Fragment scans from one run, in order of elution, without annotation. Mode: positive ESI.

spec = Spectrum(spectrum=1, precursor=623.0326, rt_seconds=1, data=[(623.0328,1.000),(558.0170,0.297),(541.0115,0.107),(540.0052,0.860),(477.9888,0.342),(475.9940,0.196),(455.9872,0.158),(415.9716,0.114),(413.9760,0.121),(393.9702,0.194)])

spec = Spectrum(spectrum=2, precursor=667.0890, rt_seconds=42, data=[(624.0364,0.042),(623.0353,0.142),(622.0295,1.000),(621.9577,0.024),(602.0173,0.031),(558.0141,0.022),(540.0050,0.133),(477.9942,0.040)])

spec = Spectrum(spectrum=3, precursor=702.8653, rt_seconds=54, data=[(378.8969,0.021),(362.9252,0.106),(294.9360,0.035),(258.8990,0.043),(242.9253,0.105),(228.9552,0.027),(226.9512,1.000),(158.9647,0.130),(122.9244,0.026)])

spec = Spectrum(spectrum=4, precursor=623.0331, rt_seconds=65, data=[(623.0322,1.000),(558.0168,0.254),(540.0054,0.857),(477.9893,0.345),(475.9915,0.192),(455.9874,0.195),(415.9718,0.110),(413.9756,0.128),(393.9695,0.170),(331.9556,0.092)])

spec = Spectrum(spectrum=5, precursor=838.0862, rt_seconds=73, data=[(645.0145,0.188),(644.0116,1.000),(623.7759,0.058),(595.1135,0.038),(407.4525,0.038),(406.8292,0.047),(284.8773,0.039),(235.0850,0.067),(218.0698,0.059),(217.0703,0.592)])

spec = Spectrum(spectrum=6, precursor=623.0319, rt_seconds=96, data=[(623.0316,1.000),(558.0167,0.268),(541.0069,0.108),(540.0057,0.804),(477.9887,0.316),(475.9938,0.169),(455.9882,0.183),(415.9727,0.115),(413.9764,0.122),(393.9706,0.201)])

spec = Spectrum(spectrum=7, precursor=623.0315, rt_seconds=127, data=[(623.0325,1.000),(558.0165,0.310),(541.0061,0.114),(540.0063,0.822),(477.9897,0.345),(475.9946,0.219),(455.9873,0.161),(415.9727,0.136),(413.9767,0.114),(393.9720,0.192)])

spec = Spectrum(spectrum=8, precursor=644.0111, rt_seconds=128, data=[(644.0096,1.000),(324.0018,0.070),(270.8551,0.065)])

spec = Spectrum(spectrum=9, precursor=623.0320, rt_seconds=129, data=[(623.0322,1.000),(558.0153,0.293),(541.0078,0.111),(540.0059,0.904),(477.9896,0.322),(475.9944,0.190),(455.9875,0.145),(415.9717,0.125),(413.9767,0.125),(393.9693,0.218)])

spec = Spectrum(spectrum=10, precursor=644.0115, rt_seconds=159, data=[(644.0115,1.000),(606.5183,0.042),(602.0193,0.231),(549.0814,0.048),(547.7406,0.050),(524.5175,0.053),(441.9195,0.050),(379.7398,0.044),(367.9428,0.043),(288.9175,0.039)])

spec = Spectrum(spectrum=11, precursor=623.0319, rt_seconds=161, data=[(623.0329,1.000),(558.0172,0.296),(540.0065,0.860),(477.9893,0.327),(475.9943,0.198),(455.9889,0.161),(415.9719,0.126),(413.9775,0.132),(393.9719,0.171),(331.9520,0.083)])

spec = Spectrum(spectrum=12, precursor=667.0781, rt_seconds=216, data=[(623.0270,0.124),(622.0298,1.000),(621.9342,0.042),(602.0306,0.027),(539.9932,0.110),(477.9901,0.028),(457.9804,0.021),(352.9514,0.020),(274.9249,0.020)])

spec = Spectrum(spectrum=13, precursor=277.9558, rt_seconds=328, data=[(263.9355,0.093),(262.9344,1.000),(246.9146,0.094),(244.9237,0.330),(228.9353,0.064),(226.9115,0.106),(225.9482,0.106),(208.9039,0.168),(155.0449,0.073),(139.1229,0.113)])

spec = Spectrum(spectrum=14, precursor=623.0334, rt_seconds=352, data=[(623.0330,1.000),(558.0170,0.299),(541.0106,0.097),(540.0067,0.867),(477.9911,0.340),(475.9958,0.199),(455.9886,0.175),(415.9746,0.100),(393.9714,0.202),(351.9612,0.095)])

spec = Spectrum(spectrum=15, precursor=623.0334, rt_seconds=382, data=[(623.0302,1.000),(558.0164,0.281),(540.0054,0.892),(477.9886,0.327),(475.9919,0.198),(455.9879,0.139),(415.9724,0.116),(413.9759,0.134),(393.9692,0.235),(331.9522,0.117)])

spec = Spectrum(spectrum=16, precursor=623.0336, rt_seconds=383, data=[(623.0317,1.000),(558.0169,0.277),(541.0069,0.114),(540.0062,0.866),(477.9899,0.300),(475.9938,0.167),(455.9905,0.183),(415.9738,0.110),(413.9779,0.117),(393.9717,0.138)])

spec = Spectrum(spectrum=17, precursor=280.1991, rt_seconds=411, data=[(263.9046,0.270),(262.9335,0.365),(244.9211,0.195),(236.9022,0.139),(227.8818,0.113),(226.9150,0.205),(209.8689,0.122),(139.1217,1.000),(124.0980,0.620),(111.0894,0.194)])

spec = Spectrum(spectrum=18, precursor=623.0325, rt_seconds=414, data=[(623.0322,1.000),(558.0181,0.309),(540.0063,0.850),(477.9902,0.296),(475.9941,0.193),(455.9900,0.150),(415.9725,0.108),(413.9762,0.105),(393.9709,0.194),(331.9526,0.103)])

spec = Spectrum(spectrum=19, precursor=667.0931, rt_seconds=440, data=[(624.0468,0.029),(623.0317,0.300),(622.0303,1.000),(558.0387,0.025),(557.9931,0.031),(540.0041,0.115),(477.9990,0.030),(475.9979,0.052),(412.8588,0.024),(288.9361,0.028)])

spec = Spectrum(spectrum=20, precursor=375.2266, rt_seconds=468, data=[(375.2250,0.172),(226.1629,0.297),(225.1608,0.587),(208.1295,0.167),(178.1183,0.130),(165.0592,0.085),(151.1074,0.099),(151.0739,1.000),(121.0642,0.100),(97.0664,0.086)])

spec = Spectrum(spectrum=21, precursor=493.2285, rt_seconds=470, data=[(343.1613,0.406),(325.1586,0.096),(216.0668,0.117),(189.0886,0.243),(168.0772,0.198),(156.0797,0.106),(155.0802,1.000),(151.0754,0.185),(145.0439,0.089),(127.0849,0.495)])

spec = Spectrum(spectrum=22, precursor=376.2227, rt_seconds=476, data=[(227.1594,0.085),(226.1560,0.614),(210.1338,0.107),(209.1277,1.000),(181.1409,0.038),(181.0963,0.046),(152.0735,0.056),(151.0769,0.243),(123.0459,0.033),(121.0671,0.083)])

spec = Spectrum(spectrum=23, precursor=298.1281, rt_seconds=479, data=[(283.0661,0.117),(265.0546,0.084),(165.0955,0.289),(164.0934,1.000),(151.0728,0.143),(150.1178,0.101),(148.0639,0.115),(137.0726,0.088),(130.0545,0.125),(105.0709,0.079)])

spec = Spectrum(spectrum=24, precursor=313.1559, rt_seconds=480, data=[(250.1114,0.045),(204.9515,0.047),(160.0750,0.052),(153.0753,0.171),(152.0719,1.000),(135.0623,0.105),(134.0846,0.035),(134.0598,0.719),(124.0768,0.036),(105.0338,0.038)])

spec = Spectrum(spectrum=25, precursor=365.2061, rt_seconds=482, data=[(365.2112,0.077),(216.1434,0.219),(215.1380,1.000),(200.0656,0.033),(169.1360,0.035),(151.0754,0.488),(133.0977,0.037),(121.0646,0.072),(114.0994,0.032),(105.0760,0.032)])

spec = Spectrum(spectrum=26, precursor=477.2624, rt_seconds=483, data=[(477.2630,0.777),(433.2077,0.196),(432.2037,1.000),(414.1884,0.163),(295.1753,0.075),(294.1680,0.341),(276.1639,0.083),(266.1731,0.120),(223.1500,0.080),(163.1161,0.073)])

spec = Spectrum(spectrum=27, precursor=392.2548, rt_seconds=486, data=[(243.1989,0.073),(242.1873,0.771),(226.1627,0.106),(225.1582,1.000),(197.1685,0.140),(164.0765,0.045),(151.0773,0.257),(141.0987,0.058),(124.0878,0.053),(121.0337,0.044)])

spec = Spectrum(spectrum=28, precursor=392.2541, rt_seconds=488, data=[(245.1283,0.089),(242.1854,0.634),(228.1357,0.102),(225.1617,0.381),(196.1181,0.386),(195.1122,1.000),(193.1027,0.090),(181.0943,0.200),(152.1482,0.107),(151.0737,0.135)])

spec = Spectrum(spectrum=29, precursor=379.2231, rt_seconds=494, data=[(379.2175,0.080),(328.8330,0.034),(230.1585,0.187),(229.1536,1.000),(220.1336,0.115),(183.1501,0.037),(152.0791,0.118),(151.0757,0.466),(121.0664,0.055),(106.0721,0.038)])

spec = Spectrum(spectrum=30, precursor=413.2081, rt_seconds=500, data=[(413.2035,0.064),(395.1205,0.040),(335.0111,0.035),(264.1373,0.139),(263.1401,1.000),(220.1335,0.139),(197.1276,0.058),(174.0912,0.036),(166.0849,0.036),(151.0743,0.249)])

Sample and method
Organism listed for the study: Colostethus panamansis
MS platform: maXis
Sample: extract: ethyl acetate; setting: ventral skin; medium: R2A broth
Project: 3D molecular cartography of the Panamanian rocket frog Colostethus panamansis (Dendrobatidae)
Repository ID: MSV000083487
